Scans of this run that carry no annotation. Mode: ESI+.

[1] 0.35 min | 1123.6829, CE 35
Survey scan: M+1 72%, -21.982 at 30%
1105.647: 243
1095.636: 38
1066.658: 37
1065.621: 999
1037.627: 38
994.576: 74

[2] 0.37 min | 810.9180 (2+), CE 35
1222.620: 59
1221.576: 70
1165.573: 98
1164.548: 194
1066.526: 38
1065.467: 85
994.454: 31
801.657: 48
793.958: 32
793.259: 92
788.128: 177
737.537: 92
736.588: 999
727.729: 47
722.618: 139
680.950: 62
680.040: 539
666.083: 136

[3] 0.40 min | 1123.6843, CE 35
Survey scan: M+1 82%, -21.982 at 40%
1105.683: 253
1095.614: 32
1066.643: 41
1065.597: 999
1037.610: 43
994.523: 75

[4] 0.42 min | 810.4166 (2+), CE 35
1222.593: 76
1221.571: 131
1165.533: 135
1164.524: 286
1066.436: 55
1065.479: 113
801.713: 56
793.570: 115
788.952: 59
788.122: 263
737.015: 715
736.388: 999
727.733: 76
723.170: 100
722.427: 143
680.490: 432
679.783: 461
666.079: 215

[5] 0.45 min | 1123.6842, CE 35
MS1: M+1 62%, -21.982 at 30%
1105.668: 226
1095.663: 37
1066.618: 36
1065.607: 999
1037.661: 37
994.635: 68

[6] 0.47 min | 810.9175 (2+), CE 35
1222.582: 45
1221.524: 72
1165.551: 92
1164.503: 170
1066.527: 42
1065.542: 76
994.473: 36
801.653: 41
793.646: 74
792.857: 31
788.149: 200
737.475: 96
736.596: 999
727.803: 62
722.657: 157
680.532: 227
679.857: 327
666.061: 140

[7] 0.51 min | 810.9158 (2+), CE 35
1222.624: 43
1221.590: 61
1165.527: 91
1164.517: 156
1066.443: 40
1065.469: 54
994.421: 46
801.717: 48
793.156: 73
788.070: 213
737.412: 99
736.557: 999
727.730: 52
722.580: 116
680.558: 260
679.866: 360
666.520: 95
665.899: 84

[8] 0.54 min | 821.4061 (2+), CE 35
1247.590: 268
1246.492: 380
1227.552: 207
1226.563: 410
1170.504: 161
1169.511: 464
1133.479: 386
812.719: 999
804.192: 628
799.033: 182
738.840: 253
733.759: 205
702.092: 289
682.532: 932
677.068: 194
668.531: 546
648.113: 179
478.353: 310

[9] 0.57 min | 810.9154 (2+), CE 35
1221.594: 79
1165.542: 104
1164.520: 197
1066.446: 34
1065.448: 86
994.379: 43
793.159: 61
788.523: 115
787.906: 105
737.446: 91
736.613: 999
727.896: 60
722.678: 170
680.934: 77
680.055: 581
666.505: 73
665.798: 75
308.246: 38

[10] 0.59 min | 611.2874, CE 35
579.427: 288
578.329: 74
450.328: 999
449.288: 909
448.259: 245
438.380: 109
437.263: 164
399.358: 503
398.248: 636
397.231: 270
369.452: 68
368.418: 70
367.232: 68
366.226: 73
365.256: 76
237.155: 69
196.084: 92
195.077: 115

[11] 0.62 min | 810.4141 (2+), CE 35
1222.540: 40
1221.555: 67
1165.554: 96
1164.494: 176
1066.483: 40
1065.482: 71
994.424: 35
801.744: 33
793.206: 58
788.202: 178
736.669: 999
727.712: 47
722.670: 119
680.516: 230
679.822: 290
666.533: 55
665.845: 78

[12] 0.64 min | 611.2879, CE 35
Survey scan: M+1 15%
579.473: 194
578.763: 191
450.306: 999
449.255: 863
448.171: 346
438.280: 82
437.125: 82
436.193: 76
399.364: 636
398.326: 558
397.260: 340
370.225: 64
369.332: 60
368.278: 84
367.379: 88
366.316: 89
196.131: 103
195.135: 67

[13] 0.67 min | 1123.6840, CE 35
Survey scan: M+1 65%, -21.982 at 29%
1105.660: 250
1095.621: 35
1066.597: 38
1065.644: 999
1037.642: 40
994.609: 76

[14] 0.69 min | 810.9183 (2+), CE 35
1222.583: 43
1221.543: 77
1165.551: 89
1164.493: 165
1066.494: 37
1065.492: 81
994.586: 37
801.638: 32
793.187: 79
788.517: 89
787.868: 111
737.481: 66
736.573: 999
727.686: 51
722.652: 163
680.500: 232
679.892: 347
666.089: 150

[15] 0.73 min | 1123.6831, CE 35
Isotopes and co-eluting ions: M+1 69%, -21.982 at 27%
1105.633: 238
1095.644: 38
1066.706: 32
1065.606: 999
1037.638: 37
994.584: 77

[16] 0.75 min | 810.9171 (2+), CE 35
1222.523: 68
1221.559: 119
1165.587: 146
1164.596: 255
1066.433: 66
1065.456: 109
994.467: 63
801.403: 54
793.257: 113
788.536: 152
787.896: 196
737.031: 634
736.391: 999
727.742: 73
722.630: 173
680.484: 426
679.797: 494
666.067: 192

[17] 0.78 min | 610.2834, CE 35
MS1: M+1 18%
593.336: 39
578.353: 206
577.308: 117
449.267: 792
448.233: 999
437.276: 128
436.229: 139
398.255: 596
397.232: 723
369.305: 74
368.101: 120
366.293: 86
365.199: 105
237.229: 33
236.122: 77
196.161: 38
195.041: 159

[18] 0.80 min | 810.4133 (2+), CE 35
1222.521: 50
1221.524: 66
1165.546: 87
1164.536: 187
1065.499: 79
994.482: 37
793.555: 82
792.802: 37
788.142: 184
737.478: 82
736.600: 999
727.883: 65
723.139: 63
722.478: 98
681.017: 54
680.059: 547
666.520: 67
665.844: 85

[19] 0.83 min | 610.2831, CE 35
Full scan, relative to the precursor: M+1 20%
593.319: 31
592.289: 44
578.329: 185
577.340: 162
449.242: 685
448.220: 999
437.182: 83
436.188: 149
398.237: 500
397.228: 757
369.226: 59
368.228: 82
366.207: 102
365.221: 113
236.154: 66
196.116: 33
195.099: 152

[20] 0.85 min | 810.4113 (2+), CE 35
1222.595: 39
1221.612: 90
1165.563: 62
1164.522: 184
1065.481: 89
994.496: 46
793.188: 91
788.130: 163
736.528: 999
728.118: 39
723.042: 31
722.373: 105
680.007: 490
666.042: 126

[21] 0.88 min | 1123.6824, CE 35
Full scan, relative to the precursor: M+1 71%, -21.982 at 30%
1105.668: 238
1095.642: 39
1066.612: 32
1065.601: 999
1037.634: 43
994.581: 76

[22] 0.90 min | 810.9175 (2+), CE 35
1222.560: 43
1221.564: 78
1165.566: 85
1164.516: 168
1065.445: 79
994.472: 51
801.620: 39
793.236: 84
788.556: 94
787.878: 114
737.449: 62
736.574: 999
727.689: 49
723.114: 68
722.416: 67
681.027: 41
680.057: 494
666.054: 147

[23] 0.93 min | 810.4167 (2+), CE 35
1222.618: 72
1221.586: 134
1165.542: 146
1164.565: 287
1066.535: 63
1065.477: 133
994.454: 66
793.581: 129
788.134: 295
737.002: 710
736.392: 999
728.086: 77
722.702: 247
680.982: 65
680.084: 903
666.453: 130
665.799: 142
308.165: 56

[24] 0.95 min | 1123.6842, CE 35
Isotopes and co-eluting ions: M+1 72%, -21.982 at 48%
1105.691: 238
1095.698: 32
1066.642: 39
1065.581: 999
1037.627: 41
994.529: 70

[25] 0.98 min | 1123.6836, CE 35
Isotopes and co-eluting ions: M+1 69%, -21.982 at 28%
1105.643: 246
1095.719: 34
1066.689: 39
1065.639: 999
1037.622: 41
994.612: 70

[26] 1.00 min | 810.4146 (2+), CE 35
1222.641: 44
1221.572: 81
1165.536: 97
1164.552: 171
1066.489: 37
1065.512: 73
994.452: 38
801.615: 38
793.186: 58
788.093: 186
737.459: 92
736.591: 999
727.663: 42
723.048: 93
722.341: 67
681.000: 53
680.091: 521
666.119: 131

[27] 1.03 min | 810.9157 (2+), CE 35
1222.582: 33
1221.566: 66
1165.586: 105
1164.535: 165
1065.455: 93
994.503: 40
801.794: 50
793.637: 64
792.901: 36
788.155: 208
737.456: 118
736.573: 999
727.719: 37
723.020: 74
722.402: 111
680.489: 238
679.842: 340
666.131: 128

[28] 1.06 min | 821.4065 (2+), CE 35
1246.625: 558
1227.591: 220
1226.524: 504
1170.412: 305
1169.511: 335
1133.539: 361
812.782: 999
805.010: 221
804.187: 645
799.174: 359
739.103: 476
733.778: 273
682.520: 938
677.109: 328
668.958: 252
668.323: 324
648.470: 215
478.357: 242

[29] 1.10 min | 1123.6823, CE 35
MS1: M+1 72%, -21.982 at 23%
1105.657: 249
1095.624: 38
1066.619: 33
1065.621: 999
1037.618: 42
994.619: 69

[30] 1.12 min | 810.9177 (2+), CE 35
1222.574: 41
1221.538: 64
1165.553: 99
1164.526: 172
1066.465: 35
1065.464: 77
994.406: 39
801.773: 42
793.596: 73
788.108: 176
737.445: 74
736.597: 999
727.676: 39
722.688: 146
681.021: 38
680.054: 535
666.489: 51
665.863: 98

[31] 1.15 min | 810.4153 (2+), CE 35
1221.540: 75
1165.541: 95
1164.498: 174
1066.539: 39
1065.499: 80
994.439: 43
801.704: 42
793.710: 70
792.970: 55
788.102: 161
737.417: 104
736.575: 999
727.661: 54
722.616: 146
680.982: 45
680.079: 568
666.530: 73
665.808: 73

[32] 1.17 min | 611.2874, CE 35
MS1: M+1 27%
579.410: 340
578.770: 90
450.319: 999
449.230: 737
448.203: 322
438.188: 87
437.190: 112
436.319: 67
399.356: 636
398.310: 729
397.262: 377
369.217: 66
368.264: 70
367.346: 85
366.304: 60
365.343: 62
196.151: 80
195.002: 173

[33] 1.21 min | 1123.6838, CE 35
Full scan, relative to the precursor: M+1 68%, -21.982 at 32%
1105.674: 243
1095.631: 32
1066.616: 42
1065.615: 999
1037.640: 40
994.554: 74

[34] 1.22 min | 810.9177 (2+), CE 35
1222.586: 42
1221.573: 69
1165.591: 110
1164.536: 190
1066.462: 39
1065.504: 80
994.414: 47
801.744: 46
793.560: 109
788.558: 106
787.893: 111
737.444: 106
736.574: 999
727.617: 45
722.648: 138
680.956: 65
680.058: 502
666.047: 152

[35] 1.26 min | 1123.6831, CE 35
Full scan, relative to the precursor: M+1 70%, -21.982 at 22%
1105.654: 235
1095.627: 38
1066.707: 34
1065.633: 999
1037.595: 37
994.666: 72

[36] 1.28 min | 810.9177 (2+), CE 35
1222.585: 64
1221.579: 115
1165.558: 164
1164.541: 300
1066.528: 60
1065.489: 135
994.429: 75
801.650: 50
793.242: 108
788.091: 265
737.016: 798
736.407: 999
727.710: 65
722.618: 213
681.013: 79
680.075: 882
666.477: 114
665.868: 160

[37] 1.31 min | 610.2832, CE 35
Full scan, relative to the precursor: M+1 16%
592.245: 36
578.313: 172
577.288: 132
449.237: 636
448.215: 999
437.248: 86
436.185: 122
398.257: 486
397.246: 705
369.299: 71
368.213: 92
366.310: 70
365.257: 94
236.174: 61
195.061: 139
174.106: 32

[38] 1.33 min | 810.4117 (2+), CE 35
1222.535: 37
1221.503: 82
1165.539: 86
1164.509: 199
1066.513: 39
1065.502: 88
994.462: 49
793.179: 71
788.519: 77
787.881: 118
736.528: 999
728.040: 33
722.566: 168
680.011: 555
666.027: 156

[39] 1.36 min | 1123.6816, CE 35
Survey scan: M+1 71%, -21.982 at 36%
1105.684: 258
1095.635: 32
1066.659: 37
1065.608: 999
1037.628: 36
994.560: 83

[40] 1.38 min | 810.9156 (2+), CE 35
1222.590: 42
1221.590: 74
1165.617: 92
1164.529: 163
1066.458: 49
1065.467: 71
994.460: 42
793.137: 81
788.526: 80
787.862: 117
737.445: 77
736.596: 999
727.644: 34
723.115: 80
722.396: 82
680.471: 269
679.817: 291
666.057: 140

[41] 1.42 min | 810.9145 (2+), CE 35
1222.588: 39
1221.584: 74
1165.578: 94
1164.540: 179
1066.510: 36
1065.504: 79
994.463: 42
801.629: 40
793.644: 82
788.134: 179
737.463: 80
736.576: 999
727.736: 56
722.998: 67
722.362: 75
680.508: 242
679.887: 341
666.089: 135

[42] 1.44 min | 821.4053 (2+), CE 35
1246.609: 522
1227.619: 318
1226.545: 567
1170.483: 246
1169.459: 474
1133.501: 365
812.685: 999
804.232: 647
739.007: 537
733.649: 380
724.839: 240
682.964: 235
682.281: 490
676.888: 255
668.618: 435
648.437: 228
478.233: 236
396.301: 228

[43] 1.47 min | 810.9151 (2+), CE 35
1222.541: 80
1221.529: 89
1165.584: 133
1164.552: 282
1066.552: 65
1065.540: 128
801.667: 66
794.119: 63
793.190: 155
788.104: 313
737.026: 704
736.351: 999
727.490: 60
722.675: 229
680.966: 85
680.057: 785
666.524: 105
665.908: 112

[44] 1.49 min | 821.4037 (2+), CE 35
1247.641: 272
1246.619: 562
1227.478: 396
1226.475: 501
1170.586: 383
1169.484: 431
1133.573: 381
813.494: 280
812.758: 999
804.619: 524
803.811: 248
799.044: 403
739.032: 356
733.720: 365
725.038: 417
682.288: 682
673.781: 265
668.544: 847

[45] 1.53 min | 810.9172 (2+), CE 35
1222.552: 44
1221.504: 74
1165.528: 93
1164.525: 174
1066.536: 35
1065.491: 71
994.492: 38
801.684: 39
793.211: 98
788.109: 169
737.455: 80
736.600: 999
727.710: 43
722.608: 153
680.894: 50
680.054: 510
666.491: 74
665.835: 81

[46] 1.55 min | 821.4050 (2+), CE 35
1246.652: 382
1227.665: 228
1226.511: 481
1170.525: 200
1169.467: 359
1133.553: 369
1070.510: 235
812.622: 999
804.550: 443
799.146: 352
739.023: 409
725.056: 239
690.991: 312
682.489: 905
668.590: 650
648.440: 261
577.358: 203
396.254: 217

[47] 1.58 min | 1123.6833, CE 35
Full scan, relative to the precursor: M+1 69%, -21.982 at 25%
1105.665: 241
1095.692: 38
1066.669: 34
1065.630: 999
1037.600: 37
994.558: 73

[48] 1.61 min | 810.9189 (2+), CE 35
1222.568: 46
1221.557: 69
1165.557: 116
1164.541: 187
1066.519: 31
1065.469: 65
994.434: 52
801.678: 50
793.579: 59
788.156: 183
737.459: 82
736.573: 999
727.651: 45
722.699: 172
680.948: 60
680.033: 513
666.062: 121

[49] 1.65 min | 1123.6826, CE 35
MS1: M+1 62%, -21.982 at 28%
1105.656: 240
1095.614: 34
1066.698: 34
1065.626: 999
1037.616: 39
994.561: 72

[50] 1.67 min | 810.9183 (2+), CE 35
1222.595: 52
1221.588: 75
1165.584: 101
1164.540: 187
1066.524: 42
1065.489: 87
994.431: 42
793.233: 102
788.076: 165
737.446: 91
736.593: 999
727.611: 49
722.622: 153
680.463: 322
679.820: 334
666.493: 74
665.852: 89

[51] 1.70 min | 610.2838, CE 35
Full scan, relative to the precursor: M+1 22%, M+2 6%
593.305: 31
592.250: 39
578.294: 163
577.333: 126
449.253: 623
448.196: 999
437.236: 91
436.077: 145
398.219: 491
397.224: 723
369.232: 35
368.187: 84
366.224: 68
365.242: 96
236.143: 73
196.178: 34
195.150: 157

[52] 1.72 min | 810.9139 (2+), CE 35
1222.615: 36
1221.554: 73
1165.645: 89
1164.541: 156
1066.523: 40
1065.515: 63
994.486: 45
793.922: 37
793.271: 70
788.129: 155
737.475: 88
736.579: 999
727.774: 51
723.085: 74
722.348: 81
680.993: 34
680.067: 565
666.061: 117

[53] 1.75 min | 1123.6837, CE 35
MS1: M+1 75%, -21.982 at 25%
1105.649: 244
1095.646: 36
1065.611: 999
1037.626: 42
994.585: 82

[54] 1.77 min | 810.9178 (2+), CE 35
1222.614: 39
1221.521: 73
1165.575: 98
1164.542: 193
1066.514: 41
1065.463: 70
994.456: 46
793.130: 65
788.117: 173
737.460: 79
736.576: 999
727.677: 42
723.073: 70
722.406: 67
680.931: 51
680.022: 519
666.036: 145

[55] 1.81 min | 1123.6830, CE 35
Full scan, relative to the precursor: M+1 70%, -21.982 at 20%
1105.657: 243
1095.679: 38
1066.693: 43
1065.604: 999
1037.620: 36
994.537: 71

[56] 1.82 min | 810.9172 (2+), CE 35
1222.643: 70
1221.554: 124
1165.527: 155
1164.523: 267
1066.496: 58
1065.443: 118
994.442: 67
801.685: 76
793.181: 123
788.170: 307
737.012: 740
736.388: 999
727.772: 56
722.588: 209
680.508: 390
679.869: 560
666.557: 118
665.893: 110

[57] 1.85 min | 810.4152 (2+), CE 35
1222.610: 63
1221.585: 115
1165.606: 163
1164.529: 254
1066.503: 65
1065.454: 127
994.428: 90
801.621: 61
793.579: 119
788.107: 271
737.016: 678
736.385: 999
727.660: 67
723.142: 110
722.403: 126
680.491: 379
679.857: 516
666.138: 196

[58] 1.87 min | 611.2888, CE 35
593.331: 62
579.367: 283
578.296: 77
450.281: 993
449.289: 999
448.293: 354
438.237: 144
437.268: 103
399.312: 647
398.249: 664
397.231: 333
369.282: 97
367.341: 84
366.304: 88
365.204: 62
236.188: 68
196.073: 108
195.056: 123

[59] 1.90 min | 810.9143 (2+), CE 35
1222.627: 41
1221.551: 86
1165.583: 115
1164.508: 179
1066.482: 36
1065.492: 86
801.643: 46
793.617: 86
789.005: 37
788.076: 176
737.404: 125
736.589: 999
722.566: 154
680.473: 286
679.805: 271
666.122: 157

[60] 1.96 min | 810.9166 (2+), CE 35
1222.624: 46
1221.606: 82
1165.542: 108
1164.551: 181
1066.546: 40
1065.465: 78
994.436: 48
801.658: 38
793.538: 71
788.514: 94
787.897: 117
737.456: 90
736.567: 999
727.810: 66
722.666: 139
680.977: 56
680.038: 499
666.108: 159

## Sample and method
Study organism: Eucommia ulmoides
Acquired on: LTQ-FT (Thermo Fisher Scientific)
Sample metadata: tissue: leaf; isolate: KDRI2022_SE33_EU0001; organism: Eucommia ulmoides
Data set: Eucommia ulmoides leaf metabolite analysis
